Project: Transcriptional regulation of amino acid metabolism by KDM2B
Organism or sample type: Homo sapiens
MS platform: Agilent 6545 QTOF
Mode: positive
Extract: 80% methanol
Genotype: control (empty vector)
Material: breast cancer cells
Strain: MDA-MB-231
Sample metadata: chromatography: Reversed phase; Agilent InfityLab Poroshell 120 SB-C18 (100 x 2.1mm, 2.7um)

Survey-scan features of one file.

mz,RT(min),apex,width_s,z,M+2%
510.0446,10.95,2.7e5,4,1,25
501.1834,10.95,1.9e5,5,1,-
489.3130,10.95,1.8e5,5,2,-
679.4361,10.96,1.4e6,4,1,9
352.1320,10.96,6.7e5,4,1,-
340.2218,10.96,4.6e5,5,2,-
528.1800,10.96,2.0e5,5,1,-
388.2321,10.96,1.6e5,132,1,-
372.2394,10.96,1.5e5,8,-,-
251.0732,10.97,1.8e5,6,-,-
219.0469,10.98,1.5e6,6,1,-
264.1045,10.98,1.2e6,6,1,5
117.0910,10.99,1.2e6,60,-,-
179.0634,10.99,1.2e6,423,-,-
425.1366,10.99,2.3e5,5,1,-
404.2637,10.99,2.1e5,21,1,-
211.1324,10.99,1.7e5,86,-,-
89.0794,11.00,2.9e5,194,-,-
112.1121,11.00,1.7e5,158,-,-
91.0564,11.04,3.2e5,11,-,-
220.1537,11.05,3.4e5,5,-,-
231.1587,11.05,1.7e5,6,-,-
663.8603,11.06,4.9e5,5,2,-
884.4735,11.06,4.0e5,4,3,-
663.6089,11.06,3.4e5,6,2,-
342.2634,11.06,1.7e5,4,-,-
185.1529,11.07,3.1e5,7,-,-
167.1426,11.07,2.0e5,4,-,-
227.1272,11.09,3.8e5,7,-,-
299.2316,11.09,2.9e5,6,-,-
233.1168,11.09,2.7e5,6,-,-
153.0907,11.09,1.6e5,16,-,-
187.1260,11.10,1.3e6,278,-,-
202.1797,11.10,6.3e5,4,-,-
247.2375,11.10,1.5e5,4,-,-
425.1367,11.11,2.6e5,4,1,-
127.0387,11.11,2.3e5,192,-,-
131.0101,11.12,1.5e5,31,-,-
274.2007,11.13,5.8e5,5,1,-
243.1584,11.13,3.3e5,6,-,-
229.1429,11.13,3.3e5,7,-,-
246.1692,11.13,2.0e5,13,-,-
316.2112,11.13,1.8e5,11,-,-
508.2650,11.13,1.8e5,13,1,-
463.2063,11.15,3.2e5,13,1,-
235.1685,11.15,1.8e5,128,-,-
364.2317,11.15,1.5e5,34,1,-
292.1746,11.17,2.0e5,7,-,-
204.1228,11.19,8.5e5,5,-,-
255.1694,11.19,8.0e5,6,1,-
113.0598,11.19,7.2e5,5,-,-
232.1537,11.19,1.6e5,41,-,-
196.1329,11.20,4.9e5,6,-,-
224.1641,11.20,2.0e5,6,-,-
179.1061,11.22,1.3e6,4,1,-
416.2654,11.22,1.9e5,8,1,-
830.7546,11.22,1.6e5,4,-,-
216.1589,11.22,1.6e5,21,-,-
220.1538,11.23,1.1e6,5,-,-
231.1587,11.23,7.7e5,6,-,-
260.1848,11.23,5.4e5,6,-,-
203.1272,11.23,4.2e5,5,-,-
217.1426,11.23,3.5e5,5,-,-
420.3185,11.23,3.5e5,86,-,-
225.1088,11.23,1.7e5,3,-,-
248.1850,11.23,1.5e5,7,-,-
183.1012,11.26,1.7e5,12,-,-
295.0959,11.27,2.4e5,4,1,-
137.0959,11.27,2.2e5,15,-,-
276.2165,11.27,2.1e5,5,-,-
699.8832,11.29,3.5e5,4,2,-
830.5901,11.30,1.6e5,18,-,-
830.6727,11.31,1.7e5,8,-,-
365.2538,11.32,2.8e5,4,-,-
337.2224,11.32,1.9e5,4,-,-
799.0309,11.32,1.8e5,4,-,-
830.4201,11.32,1.6e5,7,-,-
304.2109,11.33,2.7e5,8,1,-
183.1490,11.35,6.0e5,6,1,-
276.1796,11.35,4.8e5,5,-,-
1019.7900,11.35,2.3e5,7,2,-
255.1587,11.35,2.1e5,8,-,-
241.1427,11.35,1.6e5,33,-,-
131.0101,11.35,1.6e5,44,-,-
1020.0444,11.36,2.4e5,7,1,-
816.4369,11.36,2.1e5,6,-,-
816.2348,11.36,1.9e5,7,-,-
157.1219,11.38,2.4e5,6,-,-
819.2476,11.38,2.0e5,7,-,-
818.9461,11.38,1.8e5,12,2,-
235.1437,11.39,4.6e5,4,-,-
390.2477,11.39,1.8e5,45,-,-
873.6711,11.39,1.8e5,4,2,-
819.1474,11.40,1.8e5,11,-,-
816.0334,11.40,1.6e5,7,-,-
243.2061,11.42,8.1e5,4,-,-
857.3694,11.42,4.1e5,9,-,-
959.8738,11.42,3.9e5,4,-,-
169.1219,11.42,3.7e5,36,-,-
959.6756,11.42,3.5e5,4,-,-
939.8479,11.42,3.2e5,11,-,-
714.8075,11.42,2.6e5,8,-,-
779.4279,11.42,2.5e5,4,-,-
960.2744,11.42,2.0e5,4,-,-
744.7697,11.42,1.9e5,7,-,-
779.6081,11.43,4.0e5,4,-,-
769.4227,11.43,3.7e5,11,-,-
351.2122,11.43,3.4e5,4,2,-
959.4774,11.43,2.9e5,4,-,-
952.6302,11.43,2.4e5,5,-,-
939.7387,11.43,2.0e5,12,3,-
362.7508,11.43,1.7e5,5,2,-
185.1643,11.43,1.6e5,21,-,-
207.1374,11.43,1.5e5,6,-,-
105.0911,11.44,1.5e6,4,1,-
87.0809,11.44,1.2e6,8,-,-
183.1347,11.44,8.9e5,5,1,-
206.2111,11.44,7.9e5,6,-,-
705.1369,11.44,5.9e5,8,-,-
119.1066,11.44,4.1e5,3,-,-
705.3056,11.44,3.4e5,6,-,-
960.0769,11.44,2.6e5,6,-,-
779.7900,11.44,2.2e5,6,-,-
857.6686,11.44,1.9e5,8,-,-
714.9751,11.44,1.8e5,11,-,-
846.4659,11.44,1.6e5,13,-,-
163.1113,11.45,4.7e5,6,1,-
705.4717,11.45,2.9e5,6,-,-
268.2009,11.45,2.6e5,4,-,-
940.1819,11.45,1.8e5,8,-,-
460.2914,11.45,1.6e5,7,1,-
214.0887,11.46,1.5e6,6,1,-
845.8629,11.46,4.5e5,6,2,-
237.1477,11.46,1.6e5,13,-,-
769.2402,11.48,5.9e5,12,-,-
259.1470,11.48,2.7e5,3,-,-
231.1155,11.48,1.9e5,5,-,-
225.1117,11.48,1.5e5,5,-,-
645.3722,11.49,2.3e5,4,2,-
569.9813,11.49,2.2e5,4,3,-
714.5581,11.49,1.9e5,6,-,-
153.0907,11.49,1.8e5,20,-,-
162.9888,11.49,1.7e5,51,-,-
846.0649,11.51,3.9e5,9,-,-
268.1031,11.51,1.5e5,36,-,-
428.2382,11.52,2.8e5,6,1,-
369.0788,11.52,1.9e5,5,1,-
155.1063,11.53,1.2e6,7,1,-
383.1809,11.53,3.5e5,6,1,-
400.2066,11.53,2.3e5,6,1,-
290.1956,11.53,1.9e5,77,-,-
165.0907,11.55,3.5e5,7,-,-
185.1530,11.57,1.5e5,4,-,-
231.1588,11.60,4.1e5,5,-,-
183.1490,11.62,7.4e5,6,1,-
276.2165,11.62,2.2e5,4,-,-
769.3323,11.62,2.1e5,6,-,-
153.1270,11.62,1.8e5,6,-,-
705.3048,11.63,1.9e5,5,-,-
355.2010,11.69,1.7e5,5,1,-
239.1273,11.69,1.7e5,181,-,-
248.1852,11.70,2.4e5,6,-,-
217.1427,11.71,5.9e5,6,-,-
203.1272,11.71,5.2e5,5,-,-
220.1538,11.71,3.0e5,6,-,-
788.1961,11.71,2.7e5,5,2,-
185.1643,11.71,1.5e5,7,-,-
134.1042,11.72,5.6e5,95,-,-
153.0907,11.72,1.5e5,6,-,-
177.0907,11.73,2.7e5,6,-,-
1020.7311,11.73,2.3e5,4,-,-
408.2577,11.73,1.8e5,9,-,-
380.2268,11.73,1.7e5,6,-,-
787.9447,11.73,1.6e5,6,2,-
1021.1279,11.73,1.6e5,4,-,-
1020.5282,11.73,1.6e5,4,-,-
197.1643,11.75,5.0e5,6,1,-
211.0961,11.76,3.7e5,5,-,-
162.9885,11.76,1.7e5,6,-,-
97.1014,11.77,2.6e5,40,-,-
111.1169,11.77,2.2e5,4,-,-
691.7107,11.77,1.6e5,4,-,-
599.5483,11.78,3.0e5,5,1,-
144.1380,11.81,3.2e5,6,-,-
185.1530,11.81,1.7e5,11,-,-
271.1898,11.81,1.6e5,15,-,-
375.2432,11.82,3.8e5,5,2,-
749.4766,11.82,1.7e5,5,1,-
234.1695,11.82,1.5e5,4,-,-
266.1952,11.83,2.5e5,4,-,-
143.1063,11.83,2.5e5,6,-,-
294.2265,11.83,1.7e5,4,-,-
695.4313,11.85,1.8e5,4,1,-
422.2379,11.88,1.5e5,15,-,-
244.1903,11.89,9.7e5,5,1,-
184.1694,11.89,3.3e5,5,-,-
252.1565,11.89,2.6e5,5,-,-
226.1798,11.89,1.9e5,5,-,-
317.2430,11.89,1.8e5,5,-,-
259.1896,11.89,1.8e5,5,-,-
229.1430,11.90,2.9e5,7,-,-
304.2110,11.90,1.9e5,84,-,-
158.0121,11.91,9.5e5,341,-,-
288.2158,11.91,2.8e5,15,-,-
316.2471,11.91,2.4e5,12,-,-
218.1744,11.91,1.7e5,6,-,-
178.1223,11.91,1.5e5,6,-,-
419.3009,11.92,1.3e6,3,-,-
391.2699,11.92,1.0e6,5,1,-
374.2420,11.92,7.1e5,5,-,-
153.1271,11.92,1.6e5,16,-,-
201.1480,11.93,2.9e5,6,-,-
215.1640,11.93,2.0e5,6,-,-
589.7765,11.95,6.7e5,4,2,-
163.0748,11.95,3.3e5,7,-,-
598.2900,11.95,1.5e5,4,2,-
380.2268,11.95,1.5e5,9,-,-
260.1848,11.97,2.9e5,6,-,-
157.1331,11.97,2.6e5,43,-,-
331.2038,11.98,3.5e5,5,-,-
340.2218,11.99,4.2e5,4,-,-
522.2533,11.99,2.2e5,6,1,-
185.1643,11.99,1.6e5,14,-,-
231.1486,12.01,2.0e5,5,-,-
837.5307,12.02,2.2e5,5,1,-
419.7700,12.02,1.9e5,5,-,-
191.1061,12.03,4.2e5,4,-,-
135.0802,12.04,9.3e5,6,-,-
213.1957,12.04,3.7e5,8,-,-
107.0492,12.05,7.8e5,5,-,-
259.2371,12.05,2.9e5,6,-,-
214.1794,12.06,1.1e6,4,1,-
253.1060,12.06,8.3e5,5,1,-
181.0380,12.08,5.6e5,244,-,-
239.1272,12.08,4.8e5,14,1,-
284.1851,12.08,3.4e5,8,-,-
483.2191,12.11,5.2e5,4,1,-
197.1644,12.12,1.4e6,6,1,-
288.1949,12.12,2.1e5,13,-,-
261.1688,12.12,1.9e5,4,-,-
278.1951,12.12,1.9e5,6,-,-
306.1907,12.14,4.6e5,6,1,-
716.4556,12.14,2.5e5,4,1,-
334.2211,12.14,2.3e5,8,1,-
276.1796,12.15,2.1e5,19,-,-
217.1219,12.15,1.7e5,4,-,-
157.1219,12.18,5.6e5,5,-,-
139.1115,12.18,4.9e5,6,1,-
290.2684,12.18,2.5e5,3,1,-
203.1271,12.18,2.5e5,6,-,-
251.1382,12.19,3.0e5,4,1,-
261.2529,12.22,1.1e6,4,1,-
186.2213,12.22,3.2e5,5,-,-
198.1848,12.22,3.1e5,5,-,-
181.1583,12.22,1.7e5,3,-,-
236.2214,12.23,9.8e5,5,1,-
192.1379,12.23,9.4e5,5,-,-
288.2158,12.23,5.9e5,5,1,-
243.1585,12.23,4.8e5,5,-,-
208.1903,12.23,3.4e5,5,-,-
260.1849,12.23,2.5e5,5,-,-
257.1740,12.24,5.4e5,5,-,-
274.2008,12.24,2.9e5,6,-,-
384.2949,12.24,2.3e5,11,1,-
183.1489,12.25,4.4e5,6,1,-
229.1429,12.25,1.8e5,11,-,-
270.2171,12.27,1.6e5,8,-,-
169.0854,12.28,2.2e5,20,-,-
181.0491,12.29,1.4e6,4,-,-
163.0387,12.29,1.1e6,5,-,-
266.1382,12.29,1.5e5,5,-,-
202.2159,12.30,8.4e5,4,-,-
271.2374,12.30,1.7e5,4,-,-
251.1269,12.31,1.3e6,5,1,-
233.1164,12.31,2.9e5,5,-,-
296.1844,12.31,2.4e5,5,-,-
203.1059,12.31,1.7e5,5,-,-
213.1958,12.32,1.2e6,4,-,-
234.1696,12.35,1.1e6,4,-,-
245.1740,12.35,9.2e5,4,-,-
217.1426,12.35,4.5e5,4,-,-
231.1587,12.35,4.1e5,5,-,-
326.1593,12.35,3.8e5,5,-,-
354.1902,12.35,1.7e5,5,-,-
230.1745,12.36,5.2e5,6,-,-
115.0754,12.36,3.0e5,53,-,-
290.1955,12.36,2.4e5,16,1,-
275.2319,12.36,1.7e5,6,-,-
169.1219,12.37,5.8e5,7,-,-
151.1114,12.37,2.2e5,58,-,-
262.2368,12.38,6.6e5,4,1,-
318.2266,12.38,1.6e5,7,-,-
420.1286,12.40,4.7e5,4,1,-
257.2218,12.42,3.7e5,5,-,-
516.2986,12.42,1.5e5,5,1,-
533.3256,12.43,5.2e5,5,1,-
718.9036,12.44,1.8e5,4,2,-
107.0492,12.44,1.6e5,4,-,-
197.1644,12.45,1.2e6,6,1,-
520.2652,12.45,5.2e5,11,1,6
273.0749,12.45,1.7e5,6,-,-
475.2067,12.47,1.2e6,11,1,5
492.2333,12.47,5.7e5,11,1,-
151.1479,12.47,3.1e5,5,-,-
260.2216,12.48,4.2e5,6,1,-
229.1791,12.48,3.8e5,5,-,-
249.1476,12.48,3.6e5,6,1,-
436.2541,12.48,2.4e5,6,1,-
215.1638,12.49,2.8e5,11,-,-
193.1219,12.49,1.5e5,8,-,-
277.2480,12.51,5.7e5,4,-,-
184.1692,12.51,2.1e5,5,-,-
324.1907,12.53,6.5e5,5,1,-
307.1649,12.53,3.7e5,3,-,-
352.2226,12.53,3.1e5,4,1,-
200.1640,12.54,1.5e5,8,-,-
228.1952,12.55,3.3e5,5,-,-
183.1373,12.56,6.0e5,6,-,-
332.2236,12.56,3.6e5,4,2,-
298.2008,12.56,2.8e5,6,-,-
169.0854,12.56,2.0e5,20,-,-
252.1586,12.56,1.7e5,4,-,-
195.1009,12.57,7.6e5,5,1,-
158.1535,12.57,2.3e5,8,-,-
211.1687,12.60,1.8e5,18,-,-
323.1592,12.61,5.0e5,5,1,-
340.1859,12.61,2.7e5,4,-,-
368.2164,12.61,2.1e5,4,-,-
228.2317,12.61,2.1e5,4,-,-
255.2060,12.61,1.8e5,4,-,-
179.0634,12.63,1.1e6,92,-,-
153.1270,12.63,2.5e5,48,-,-
466.1994,12.63,2.2e5,4,1,-
399.3793,12.63,1.6e5,38,-,-
176.0928,12.64,1.5e5,97,-,-
253.1060,12.65,3.5e5,6,1,-
283.1531,12.67,2.0e5,6,-,-
265.1029,12.68,4.5e5,5,1,-
249.1476,12.68,2.8e5,6,-,-
225.1957,12.69,3.9e5,4,-,-
185.1530,12.69,2.9e5,31,-,-
793.5056,12.69,1.8e5,5,1,-
430.2605,12.70,4.8e5,4,2,-
441.7982,12.70,3.2e5,5,2,-
381.2429,12.71,1.0e6,5,2,-
197.1641,12.74,1.5e6,6,1,-
298.1643,12.74,1.7e5,5,-,-
300.2160,12.75,1.3e6,4,1,-
299.1606,12.75,6.7e5,6,-,-
270.2056,12.75,1.8e5,5,-,-
195.1376,12.76,1.7e5,11,-,-
213.1589,12.76,1.6e5,11,-,-
433.3304,12.77,3.1e5,196,-,-
318.1900,12.77,1.5e5,6,-,-
508.1923,12.78,2.6e5,9,1,-
316.2471,12.78,1.6e5,5,1,-
391.2832,12.78,1.5e5,60,-,-
315.2998,12.79,7.7e5,3,-,-
135.0802,12.79,3.0e5,24,-,-
201.1958,12.79,2.7e5,4,-,-
231.1582,12.82,2.1e5,6,-,-
217.1429,12.83,2.0e5,6,-,-
211.1798,12.84,1.1e6,8,1,-
420.3178,12.84,4.1e5,10,-,-
182.9846,12.84,3.8e5,444,-,-
399.1287,12.84,2.9e5,60,-,-
479.3584,12.84,2.8e5,4,-,-
414.2116,12.84,1.9e5,5,-,-
200.1638,12.85,5.2e5,6,-,-
114.0913,12.85,2.8e5,34,-,-
97.0650,12.85,2.7e5,68,-,-
131.0101,12.85,1.7e5,58,-,-
1125.5935,12.85,1.7e5,5,-,-
500.1832,12.85,1.6e5,4,-,-
1125.8449,12.85,1.5e5,5,-,-
173.1320,12.86,2.3e5,5,-,-
121.1010,12.86,2.1e5,10,-,-
208.1689,12.86,1.7e5,3,-,-
287.2324,12.88,1.5e6,5,-,-
180.1744,12.88,1.4e6,5,-,-
317.2794,12.88,1.1e6,5,1,-
163.1475,12.88,6.8e5,5,1,-
181.1582,12.88,6.0e5,5,1,-
330.1353,12.88,4.6e5,4,1,-
436.4328,12.88,3.0e5,260,-,-
209.1530,12.88,2.9e5,7,-,-
288.1949,12.88,2.5e5,51,-,-
343.2945,12.88,2.2e5,5,-,-
94.0654,12.88,2.0e5,233,-,-
282.1462,12.88,2.0e5,4,-,-
314.1628,12.88,1.9e5,4,-,-
509.3551,12.88,1.8e5,3,-,-
283.2626,12.88,1.8e5,254,-,-
339.1355,12.88,1.6e5,3,-,-
328.1419,12.88,1.6e5,5,-,-
275.2321,12.89,3.6e5,5,-,-
303.2635,12.89,2.8e5,5,-,-
138.1274,12.89,2.4e5,5,-,-
124.1119,12.89,2.4e5,5,-,-
111.0805,12.89,2.2e5,80,-,-
